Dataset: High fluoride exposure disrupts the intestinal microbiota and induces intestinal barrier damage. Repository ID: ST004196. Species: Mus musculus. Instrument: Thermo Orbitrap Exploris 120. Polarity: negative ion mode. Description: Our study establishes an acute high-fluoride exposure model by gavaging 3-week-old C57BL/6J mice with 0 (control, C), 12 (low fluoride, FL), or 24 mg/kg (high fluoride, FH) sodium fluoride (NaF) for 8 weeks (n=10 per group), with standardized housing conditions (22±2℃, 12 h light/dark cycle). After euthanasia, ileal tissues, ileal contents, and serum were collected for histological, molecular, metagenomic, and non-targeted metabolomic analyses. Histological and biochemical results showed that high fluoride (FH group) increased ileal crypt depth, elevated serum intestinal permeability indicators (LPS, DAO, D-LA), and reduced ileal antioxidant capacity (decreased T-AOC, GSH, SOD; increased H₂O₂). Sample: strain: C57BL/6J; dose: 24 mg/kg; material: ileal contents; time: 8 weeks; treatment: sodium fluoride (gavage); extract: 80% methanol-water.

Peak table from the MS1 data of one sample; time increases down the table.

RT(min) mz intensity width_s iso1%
0.62 189.0511 6.0e5 2 -
0.62 416.1398 5.8e5 4 -
0.62 102.0559 5.3e5 2 -
0.63 636.1977 4.1e6 4 22
0.63 605.1527 2.4e6 2 30
0.63 253.0493 2.2e6 7 -
0.63 775.1712 1.8e6 3 31
0.63 374.0357 1.7e6 2 -
0.63 841.1652 1.0e6 3 -
0.63 749.0792 9.5e5 2 -
0.63 848.1857 9.2e5 4 -
0.63 856.2897 8.4e5 3 -
0.63 385.1020 7.7e5 2 -
0.63 929.3042 7.3e5 2 -
0.63 665.1743 7.3e5 2 -
0.63 900.1856 7.0e5 2 -
0.63 730.1673 6.2e5 2 -
0.63 293.0983 6.1e5 3 -
0.63 355.1233 5.6e5 2 -
0.63 379.0999 2.7e6 2 20
0.63 143.0347 1.1e6 6 -
0.63 622.2185 8.0e5 3 -
0.63 263.0832 7.2e5 2 -
0.63 210.0644 6.7e5 2 -
0.63 320.0649 3.1e6 3 -
0.63 161.0451 2.6e6 20 -
0.63 878.2032 2.5e6 3 39
0.63 318.0493 2.3e6 3 -
0.63 275.0534 1.4e6 3 -
0.63 767.2509 1.3e6 2 -
0.63 358.0916 7.6e5 3 -
0.63 328.0812 7.3e5 1 -
0.63 83.6884 5.5e5 3 -
0.64 451.1212 3.6e6 4 23
0.64 229.0116 1.3e6 3 -
0.64 277.0689 1.1e6 2 -
0.64 861.2706 1.1e6 4 -
0.64 219.0981 1.0e6 3 -
0.64 305.0637 1.0e6 3 -
0.64 552.1846 7.6e5 1 -
0.64 131.0823 6.7e5 7 -
0.64 275.1076 5.8e5 1 -
0.64 187.0375 2.7e6 3 -
0.64 113.0241 2.0e6 4 -
0.64 399.1183 2.0e6 3 -
0.64 300.0612 2.0e6 3 -
0.64 375.1135 2.0e6 3 -
0.64 237.0608 1.9e6 5 -
0.64 349.0896 1.7e6 4 -
0.64 970.2904 1.6e6 3 65
0.64 71.0137 1.5e6 4 -
0.64 553.1528 1.4e6 4 -
0.64 294.0824 1.3e6 2 -
0.64 592.1402 1.3e6 3 -
0.64 895.2685 1.1e6 3 -
0.64 832.2588 8.2e5 2 -
0.64 197.0661 6.9e5 3 -
0.64 247.0398 6.9e5 3 -
0.64 317.0537 6.7e5 5 -
0.64 759.2448 6.2e5 1 -
0.64 175.0245 5.9e5 6 -
0.64 914.1808 5.5e5 3 -
0.64 778.2719 5.5e5 3 -
0.64 408.1172 5.1e5 4 -
0.65 537.1663 3.7e6 3 25
0.65 245.0426 2.0e6 4 -
0.65 389.0924 1.3e6 2 -
0.65 507.1551 1.3e6 2 -
0.65 247.0581 1.3e6 3 -
0.65 345.1027 1.2e6 2 -
0.65 609.1869 1.0e6 3 -
0.65 189.0345 9.5e5 2 -
0.65 733.2161 7.9e5 2 -
0.65 347.1190 7.5e5 3 -
0.65 188.9971 6.9e5 2 -
0.65 200.9674 6.7e5 4 -
0.65 769.2472 6.2e5 2 -
0.65 351.0868 6.1e5 3 -
0.65 521.1712 6.0e5 4 -
0.65 688.1315 5.9e5 4 -
0.65 881.2528 3.7e6 3 30
0.65 229.0479 3.4e6 4 11
0.65 357.1027 2.8e6 4 19
0.65 175.0468 2.4e6 4 -
0.65 327.0926 2.2e6 3 -
0.65 392.0856 2.0e6 3 -
0.65 209.0298 1.9e6 3 -
0.65 378.1062 1.9e6 3 -
0.65 319.0794 1.3e6 3 -
0.65 535.1505 1.1e6 3 -
0.65 670.2074 1.1e6 2 -
0.65 517.1620 1.1e6 3 -
0.65 264.0718 1.1e6 3 -
0.65 433.1126 9.9e5 3 -
0.65 307.0616 7.0e5 1 -
0.65 132.0411 6.9e5 6 -
0.65 463.1295 6.6e5 1 -
0.65 280.1031 6.5e5 4 -
0.65 344.0745 5.3e5 3 -
0.66 308.0981 4.3e6 4 13
